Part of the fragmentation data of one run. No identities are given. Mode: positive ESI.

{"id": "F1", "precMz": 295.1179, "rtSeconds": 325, "peak_mz": [121.032, 149.026, 150.030, 163.041, 164.045, 167.038, 221.047], "intensity": [6, 100, 10, 23, 2, 2, 10]}

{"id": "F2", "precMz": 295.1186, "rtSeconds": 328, "peak_mz": [121.034, 149.027, 150.028, 163.043, 164.039, 167.031, 221.046], "intensity": [9, 100, 11, 27, 3, 2, 11]}

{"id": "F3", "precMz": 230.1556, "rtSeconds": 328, "peak_mz": [129.069, 131.087, 145.084, 146.077, 155.089, 159.084, 170.109, 172.038, 172.081, 172.114, 173.090, 173.124, 174.095, 175.082, 180.099, 181.102, 185.140, 186.096, 187.056, 187.101, 188.105, 188.151, 200.110, 213.134, 214.126, 215.134, 216.131, 230.154], "intensity": [3, 3, 2, 2, 4, 3, 4, 2, 20, 5, 6, 3, 4, 3, 2, 3, 2, 20, 2, 27, 8, 4, 18, 2, 15, 16, 4, 100]}

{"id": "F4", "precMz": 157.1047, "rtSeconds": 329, "peak_mz": [105.075, 115.057, 116.064, 128.067, 129.070, 141.036, 141.073, 142.048, 142.080, 143.086, 144.060, 155.093], "intensity": [5, 13, 6, 7, 6, 5, 100, 6, 98, 15, 6, 4]}

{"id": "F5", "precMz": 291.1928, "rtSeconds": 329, "peak_mz": [109.058, 121.068, 129.070, 131.072, 135.086, 139.129, 143.086, 149.028, 157.096, 161.103, 162.085, 168.082, 169.091, 170.093, 173.102, 175.109, 183.091, 183.127, 184.100, 186.097, 212.098, 215.148, 225.088, 230.151, 245.187, 289.136, 289.187, 291.192], "intensity": [10, 5, 4, 3, 5, 3, 3, 4, 3, 3, 4, 5, 25, 10, 3, 5, 5, 4, 10, 4, 7, 4, 3, 3, 3, 9, 7, 100]}

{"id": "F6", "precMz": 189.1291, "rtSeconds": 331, "peak_mz": [97.074, 105.074, 106.078, 116.067, 119.053, 119.087, 120.054, 128.065, 129.076, 130.076, 131.093, 133.066, 133.104, 141.073, 142.080, 143.085, 144.098, 145.107, 155.090, 156.095, 157.100, 159.083, 169.102, 171.122, 172.089, 172.124, 174.107, 189.129], "intensity": [4, 47, 7, 4, 100, 17, 11, 8, 8, 3, 7, 4, 14, 22, 9, 11, 7, 6, 5, 68, 20, 32, 5, 19, 4, 7, 4, 39]}

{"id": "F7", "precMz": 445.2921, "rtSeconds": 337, "peak_mz": [107.091, 123.085, 124.061, 131.080, 135.124, 137.095, 143.094, 145.105, 147.084, 161.098, 187.074, 195.103, 199.140, 203.117, 211.096, 213.120, 215.147, 223.101, 229.067, 234.100, 243.141, 251.246, 271.104, 273.147, 279.128, 291.179, 443.243, 445.290], "intensity": [2, 2, 2, 2, 2, 2, 2, 2, 2, 2, 2, 3, 2, 3, 2, 3, 4, 2, 2, 2, 4, 2, 2, 2, 2, 3, 16, 100]}

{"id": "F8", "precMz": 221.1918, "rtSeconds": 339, "peak_mz": [105.073, 107.088, 109.106, 110.112, 111.085, 115.060, 119.089, 121.067, 121.105, 123.092, 131.090, 133.101, 135.082, 143.096, 145.098, 147.117, 159.116, 160.129, 161.129, 165.091, 169.013, 191.000, 207.037, 209.012, 210.009, 219.156, 219.178, 221.195], "intensity": [100, 25, 99, 25, 15, 16, 74, 17, 20, 22, 30, 60, 17, 17, 44, 38, 23, 15, 27, 16, 17, 30, 29, 21, 14, 20, 23, 20]}

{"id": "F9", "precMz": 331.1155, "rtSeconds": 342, "peak_mz": [95.095, 97.066, 106.103, 144.093, 157.104, 161.148, 169.105, 171.098, 173.136, 177.093, 185.130, 202.123, 204.006, 214.130, 215.124, 217.198, 234.043, 236.160, 237.140, 255.173, 273.142, 275.053, 276.063, 284.201, 285.179, 329.180, 329.215, 331.115], "intensity": [8, 5, 6, 6, 8, 6, 5, 9, 7, 10, 10, 17, 6, 11, 6, 5, 7, 8, 10, 7, 6, 9, 9, 7, 8, 17, 15, 100]}

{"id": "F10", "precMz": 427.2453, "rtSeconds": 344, "peak_mz": [131.087, 135.088, 143.086, 145.086, 159.087, 161.053, 161.132, 169.098, 182.082, 183.115, 195.105, 199.148, 221.090, 221.122, 225.127, 236.138, 249.121, 257.152, 259.167, 267.123, 325.131, 357.163, 365.270, 387.204, 425.108, 425.170, 425.203, 427.244], "intensity": [1, 2, 1, 2, 2, 2, 2, 1, 1, 1, 2, 2, 1, 2, 2, 2, 2, 5, 1, 1, 2, 1, 2, 2, 2, 2, 3, 100]}

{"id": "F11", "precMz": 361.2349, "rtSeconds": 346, "peak_mz": [135.084, 143.087, 146.074, 157.075, 161.122, 171.083, 175.116, 187.047, 187.112, 187.155, 188.113, 189.121, 199.110, 200.121, 203.145, 213.124, 214.130, 221.154, 227.145, 245.073, 249.139, 269.197, 270.180, 270.204, 299.116, 303.206, 359.193, 359.231], "intensity": [4, 5, 4, 3, 4, 10, 5, 4, 100, 4, 28, 3, 19, 4, 5, 4, 3, 3, 16, 4, 3, 11, 4, 4, 4, 3, 5, 8]}

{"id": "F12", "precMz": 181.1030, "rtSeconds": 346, "peak_mz": [97.971, 117.059, 120.061, 128.053, 141.028, 141.070, 142.080, 148.041, 152.067, 157.074, 157.097, 158.124, 165.036, 165.075, 166.014, 166.076, 167.074, 178.083, 179.088], "intensity": [5, 5, 5, 4, 5, 13, 7, 5, 18, 5, 9, 6, 11, 100, 4, 43, 11, 15, 8]}

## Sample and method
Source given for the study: animalia
MS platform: maXis
Preparation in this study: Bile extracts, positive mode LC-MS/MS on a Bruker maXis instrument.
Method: positive mode LC-MS/MS, maXis
Material: bile
Study: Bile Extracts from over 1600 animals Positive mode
